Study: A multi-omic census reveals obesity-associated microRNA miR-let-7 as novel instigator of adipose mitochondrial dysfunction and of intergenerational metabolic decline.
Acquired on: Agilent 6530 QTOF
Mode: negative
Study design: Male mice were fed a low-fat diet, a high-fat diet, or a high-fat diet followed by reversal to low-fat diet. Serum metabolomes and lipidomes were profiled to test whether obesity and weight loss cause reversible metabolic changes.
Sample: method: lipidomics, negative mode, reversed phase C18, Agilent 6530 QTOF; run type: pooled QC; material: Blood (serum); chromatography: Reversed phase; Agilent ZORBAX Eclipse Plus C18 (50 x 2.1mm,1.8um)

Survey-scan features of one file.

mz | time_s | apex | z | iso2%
299.010 | 288 | 2.5e4 | 1 | -
773.535 | 288 | 2.4e4 | 1 | 16
489.378 | 288 | 2.1e4 | 1 | 9
293.181 | 288 | 1.5e4 | 1 | -
291.203 | 288 | 1.0e4 | - | -
400.150 | 288 | 9.7e3 | - | -
305.220 | 288 | 9.5e3 | 1 | -
341.115 | 288 | 9.3e3 | 1 | -
89.028 | 288 | 8.8e3 | - | -
277.188 | 288 | 8.5e3 | 1 | -
291.012 | 288 | 5.3e3 | - | -
340.129 | 288 | 5.2e3 | - | -
179.060 | 288 | 4.9e3 | - | -
319.235 | 288 | 4.9e3 | 1 | -
787.596 | 288 | 4.3e3 | - | -
253.037 | 288 | 3.8e3 | - | -
225.007 | 288 | 3.6e3 | - | -
155.006 | 288 | 3.4e3 | - | -
353.206 | 288 | 6.4e3 | 1 | -
802.561 | 288 | 6.0e3 | 1 | -
101.006 | 288 | 4.7e3 | - | -
276.997 | 288 | 3.9e3 | - | -
545.019 | 288 | 3.6e3 | - | -
763.591 | 288 | 3.6e3 | - | -
887.565 | 289 | 2.1e5 | 1 | 14
969.567 | 289 | 7.3e3 | 1 | -
159.980 | 289 | 5.0e3 | - | -
181.075 | 289 | 4.9e3 | - | -
507.371 | 290 | 4.4e3 | 1 | -
920.565 | 290 | 3.7e3 | 1 | -
425.367 | 291 | 3.7e3 | - | -
225.010 | 293 | 3.5e3 | - | -
760.494 | 293 | 3.7e3 | - | -
872.565 | 294 | 6.0e3 | 1 | -
790.561 | 294 | 3.2e4 | 1 | 15
736.505 | 294 | 5.1e3 | 1 | -
59.080 | 295 | 3.5e3 | - | -
840.578 | 295 | 6.7e4 | 1 | 14
922.578 | 295 | 8.4e3 | 1 | 23
698.559 | 296 | 4.9e4 | 1 | 12
758.580 | 296 | 4.6e4 | 1 | 14
863.566 | 296 | 1.4e4 | - | -
812.551 | 296 | 1.0e4 | 1 | -
734.536 | 296 | 4.3e3 | 1 | -
788.589 | 296 | 6.5e3 | 1 | -
912.574 | 297 | 1.3e4 | - | -
864.576 | 298 | 6.5e4 | 1 | 16
911.566 | 298 | 7.0e3 | - | -
946.579 | 298 | 8.8e3 | 1 | 28
156.999 | 299 | 6.0e3 | - | -
828.576 | 300 | 3.9e3 | 1 | -
1454.869 | 303 | 8.2e3 | 1 | 40
313.084 | 303 | 3.8e3 | - | -
980.581 | 303 | 7.6e3 | 1 | 21
913.581 | 305 | 1.4e4 | 1 | 23
974.566 | 305 | 4.0e3 | 1 | 23
898.580 | 305 | 3.4e4 | 1 | 18
738.510 | 306 | 6.6e3 | 1 | 16
792.539 | 306 | 4.6e3 | 1 | 50
1574.132 | 307 | 1.5e4 | 1 | 56
846.586 | 307 | 1.1e4 | 1 | 18
802.561 | 307 | 8.4e3 | 1 | -
816.578 | 307 | 9.6e5 | 1 | 13
816.798 | 307 | 7.2e4 | - | -
742.540 | 307 | 1.5e4 | 1 | 16
870.553 | 307 | 1.3e4 | 1 | -
876.598 | 307 | 5.6e3 | 1 | 24
775.551 | 307 | 4.7e3 | 1 | 22
762.510 | 308 | 1.0e4 | - | -
786.509 | 308 | 7.5e3 | 1 | -
864.578 | 310 | 3.7e5 | 1 | -
1598.131 | 310 | 6.8e3 | 1 | 53
790.545 | 310 | 6.7e3 | - | -
918.549 | 310 | 4.4e3 | 1 | 27
826.562 | 310 | 4.1e3 | 1 | -
234.980 | 310 | 4.0e3 | - | -
850.563 | 310 | 3.4e3 | 1 | -
946.579 | 311 | 1.0e4 | - | -
894.564 | 311 | 9.0e3 | 1 | 21
1622.131 | 311 | 7.7e3 | 1 | 57
1646.131 | 311 | 4.8e3 | 1 | 64
804.575 | 311 | 4.2e3 | 1 | 24
840.578 | 311 | 5.8e5 | 1 | -
766.541 | 311 | 1.0e4 | 1 | -
789.614 | 312 | 4.9e3 | - | -
790.604 | 312 | 3.7e3 | - | -
947.583 | 313 | 6.2e3 | - | -
922.579 | 313 | 2.1e4 | 1 | -
339.330 | 313 | 5.3e3 | 1 | -
913.581 | 315 | 6.5e3 | - | -
842.591 | 317 | 1.6e5 | - | -
365.345 | 317 | 7.8e3 | 1 | 9
796.514 | 318 | 5.6e3 | 1 | 17
714.509 | 318 | 3.4e4 | 1 | 14
792.576 | 319 | 3.5e4 | 1 | 14
874.577 | 319 | 4.2e3 | 1 | 34
890.592 | 320 | 3.6e4 | 1 | 18
552.501 | 320 | 4.3e3 | 1 | -
762.510 | 321 | 2.0e5 | 1 | 12
866.592 | 321 | 1.1e5 | 1 | -
845.586 | 321 | 7.1e3 | - | -
846.537 | 321 | 4.0e3 | - | -
844.513 | 321 | 2.5e4 | 1 | -
948.594 | 321 | 9.9e3 | 1 | 26
732.499 | 321 | 3.6e3 | - | -
820.516 | 322 | 1.2e4 | 1 | -
614.538 | 322 | 8.8e3 | 1 | -
554.517 | 322 | 4.9e3 | 1 | -
738.509 | 322 | 8.1e4 | 1 | -
768.554 | 322 | 3.6e3 | - | -
843.596 | 323 | 7.6e4 | 1 | -
925.598 | 323 | 8.4e3 | 1 | 18
565.449 | 324 | 3.9e3 | 1 | -
924.594 | 325 | 1.6e4 | - | -
387.030 | 325 | 6.6e3 | 1 | -
845.562 | 325 | 6.4e3 | - | -
157.002 | 325 | 5.4e3 | - | -
655.424 | 325 | 4.6e3 | 1 | -
582.512 | 325 | 4.6e3 | 1 | 16
1006.596 | 325 | 4.2e3 | 1 | -
239.100 | 325 | 3.5e3 | 1 | -
463.015 | 325 | 3.4e3 | - | -
637.471 | 326 | 6.2e3 | 1 | 16
830.592 | 327 | 1.4e4 | 1 | 18
822.544 | 328 | 5.4e3 | - | -
740.525 | 328 | 3.6e4 | 1 | 14
878.602 | 328 | 5.0e3 | 1 | -
901.598 | 330 | 1.7e4 | 1 | -
848.592 | 330 | 6.6e3 | 1 | -
794.555 | 330 | 3.5e3 | - | -
818.594 | 330 | 4.6e5 | 1 | 13
788.524 | 330 | 5.7e4 | 1 | 14
1578.162 | 330 | 6.6e3 | 1 | 56
872.565 | 330 | 6.1e3 | 1 | -
824.581 | 330 | 4.8e3 | 1 | -
855.595 | 330 | 3.9e3 | - | -
744.555 | 331 | 8.2e3 | 1 | -
764.525 | 331 | 1.1e5 | 1 | 13
900.595 | 331 | 3.1e4 | - | -
804.579 | 331 | 4.1e3 | 1 | 36
846.528 | 332 | 1.3e4 | 1 | -
854.592 | 332 | 7.5e3 | - | -
870.604 | 332 | 3.6e3 | - | -
157.004 | 334 | 4.7e3 | - | -
850.599 | 335 | 3.8e3 | 1 | -
826.597 | 335 | 9.2e3 | 1 | -
982.597 | 335 | 6.7e3 | 1 | 23
786.611 | 335 | 4.4e3 | 1 | -
239.095 | 336 | 4.3e3 | 1 | -
381.013 | 336 | 6.4e3 | 1 | -
353.346 | 336 | 4.1e3 | 1 | -
726.591 | 337 | 4.6e3 | 1 | 18
305.027 | 337 | 2.5e4 | 1 | -
157.000 | 337 | 5.3e3 | - | -
223.024 | 338 | 3.5e4 | 1 | -
387.030 | 338 | 9.9e3 | 1 | -
463.015 | 338 | 5.3e3 | 1 | -
143.996 | 338 | 3.5e3 | - | -
698.515 | 340 | 8.6e3 | 1 | -
828.519 | 341 | 1.9e4 | 1 | -
716.525 | 341 | 7.5e3 | 1 | 15
746.515 | 342 | 1.0e5 | 1 | -
804.518 | 343 | 1.0e4 | 1 | -
1008.613 | 343 | 6.7e3 | 1 | 31
852.613 | 344 | 8.2e3 | 1 | -
722.515 | 344 | 5.9e4 | 1 | -
700.528 | 344 | 3.6e3 | 1 | -
596.528 | 345 | 5.8e4 | 1 | 10
536.507 | 345 | 7.0e3 | 1 | -
626.539 | 345 | 3.9e3 | 1 | 23
926.611 | 345 | 3.3e4 | 1 | -
1002.595 | 345 | 3.5e3 | 1 | -
748.529 | 346 | 6.5e4 | 1 | 13
770.572 | 346 | 9.9e3 | 1 | -
1630.194 | 346 | 8.1e3 | 1 | 57
830.564 | 346 | 7.7e3 | 1 | -
844.610 | 347 | 6.0e5 | 1 | 14
898.585 | 347 | 7.7e3 | 1 | -
874.618 | 347 | 5.4e3 | 1 | -
724.527 | 348 | 1.6e4 | 1 | -
832.602 | 349 | 4.5e3 | 1 | -
892.608 | 350 | 8.8e4 | 1 | 17
974.610 | 350 | 5.0e3 | 1 | -
1654.192 | 350 | 4.2e3 | 1 | 61
898.606 | 350 | 6.6e3 | - | -
868.609 | 351 | 4.0e5 | 1 | -
772.531 | 351 | 2.9e4 | 1 | -
794.571 | 351 | 7.3e3 | 1 | -
1678.195 | 351 | 3.8e3 | 1 | 63
922.585 | 351 | 5.6e3 | 1 | -
854.581 | 351 | 4.5e3 | 1 | -
950.610 | 352 | 2.5e4 | 1 | -
774.542 | 352 | 5.3e3 | - | -
818.601 | 353 | 4.6e3 | - | -
547.440 | 354 | 3.7e3 | - | -
591.429 | 354 | 9.0e3 | 1 | 17
804.612 | 355 | 4.3e3 | 1 | -
817.641 | 355 | 3.9e3 | - | -
751.546 | 355 | 3.5e3 | - | -
1032.612 | 356 | 4.8e3 | 1 | -
